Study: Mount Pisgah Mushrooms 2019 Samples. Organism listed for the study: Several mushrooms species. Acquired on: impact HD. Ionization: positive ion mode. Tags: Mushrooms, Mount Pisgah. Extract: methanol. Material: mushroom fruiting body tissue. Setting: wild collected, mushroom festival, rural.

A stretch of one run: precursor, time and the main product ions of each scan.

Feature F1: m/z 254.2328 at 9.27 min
83.0553 7
95.0593 6
97.0701 6
100.0831 5
111.0897 5
114.1009 7
123.0913 7
124.0123 5
133.0553 4
137.1105 5
147.0917 4
156.1521 8
172.0646 7
184.8676 4
184.9604 4
193.1738 4
212.2195 100
213.2252 13
254.2348 27

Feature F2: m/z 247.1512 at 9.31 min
83.0286 4
107.0332 12
124.0611 100
125.0670 8
135.9469 3
148.0636 27
165.0907 11
166.0924 2
189.0931 3

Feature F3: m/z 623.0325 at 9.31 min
289.9310 7
331.9442 11
351.9505 5
393.9620 18
413.9736 12
415.9643 11
455.9811 15
457.9824 6
475.9880 20
477.9856 36
540.0037 97
541.0062 11
558.0142 29
623.0316 100

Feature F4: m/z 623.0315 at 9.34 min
289.9312 5
290.9160 4
291.9243 4
331.9433 8
351.9489 6
393.9623 20
413.9702 13
415.9652 11
455.9851 13
457.9783 6
475.9910 18
477.9846 38
478.9821 5
540.0033 82
541.0090 10
558.0139 26
623.0323 100

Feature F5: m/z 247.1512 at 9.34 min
59.8983 2
83.0326 2
91.0214 3
107.0337 4
107.0600 3
117.9342 4
118.9488 4
119.0584 2
124.0613 100
125.0640 2
133.0771 2
133.9493 3
135.9466 11
143.0593 2
148.0632 22
153.9576 3
159.0940 2
161.0362 4
165.0911 5
173.0736 3
173.9038 5
180.9557 2
186.9281 2
189.0955 2
190.0797 2
203.1222 3
212.8616 3

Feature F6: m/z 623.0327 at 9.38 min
289.9290 5
331.9422 6
351.9511 6
353.9461 4
393.9629 16
413.9711 9
415.9641 10
455.9811 16
457.9786 5
475.9897 13
477.9852 31
540.0027 77
541.0052 7
558.0154 25
623.0317 100

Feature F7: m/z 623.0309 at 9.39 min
125.9652 4
289.9305 6
291.9252 4
331.9450 10
351.9524 8
373.9547 4
393.9638 18
413.9685 12
415.9656 12
455.9825 17
475.9894 21
477.9849 36
540.0038 89
541.0037 12
558.0146 29
559.0157 4
623.0312 100

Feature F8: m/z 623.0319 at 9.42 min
269.9250 4
289.9303 4
291.9291 4
331.9441 12
333.9386 5
351.9488 8
353.9461 4
373.9554 4
393.9628 18
413.9697 12
415.9656 11
455.9822 14
457.9765 5
475.9905 23
477.9848 37
540.0040 88
541.0051 11
558.0140 28
623.0311 100

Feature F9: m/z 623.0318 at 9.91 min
287.9359 4
289.9306 4
291.9242 5
329.9485 4
331.9440 12
333.9390 4
351.9484 7
353.9462 5
393.9611 20
413.9683 12
415.9668 14
455.9828 16
457.9778 5
475.9889 20
477.9848 30
540.0035 83
541.0068 11
558.0142 29
623.0319 100

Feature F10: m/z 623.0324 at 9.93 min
289.9317 5
331.9427 10
351.9512 9
353.9450 6
393.9612 22
413.9698 14
415.9647 12
455.9814 18
457.9773 5
475.9887 19
477.9834 36
478.9881 5
540.0036 89
541.0077 10
558.0150 28
559.0195 4
623.0326 100

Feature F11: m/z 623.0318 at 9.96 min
289.9297 4
290.9160 4
291.9256 4
331.9435 11
351.9500 8
353.9462 4
393.9627 18
395.9581 4
413.9711 12
415.9657 9
455.9836 18
457.9786 5
475.9897 18
477.9840 31
478.9890 4
540.0032 89
541.0059 10
558.0149 28
623.0316 100

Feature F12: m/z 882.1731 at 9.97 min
134.9812 6
259.1146 26
260.1205 14
261.1307 100
262.1342 9
263.1497 18
279.1466 3
644.0102 55
645.0128 12

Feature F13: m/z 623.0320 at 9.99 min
289.9294 5
290.9148 5
331.9422 11
351.9483 6
353.9468 5
393.9628 20
395.9600 4
413.9699 10
415.9637 14
455.9825 13
457.9779 5
475.9897 18
477.9846 33
540.0033 93
541.0048 9
558.0158 28
623.0317 100

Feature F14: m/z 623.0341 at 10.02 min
289.9306 5
331.9454 10
351.9526 5
353.9462 4
393.9651 18
413.9721 12
415.9660 12
455.9847 13
457.9803 6
475.9907 17
477.9862 30
540.0050 88
541.0079 8
558.0173 26
623.0334 100
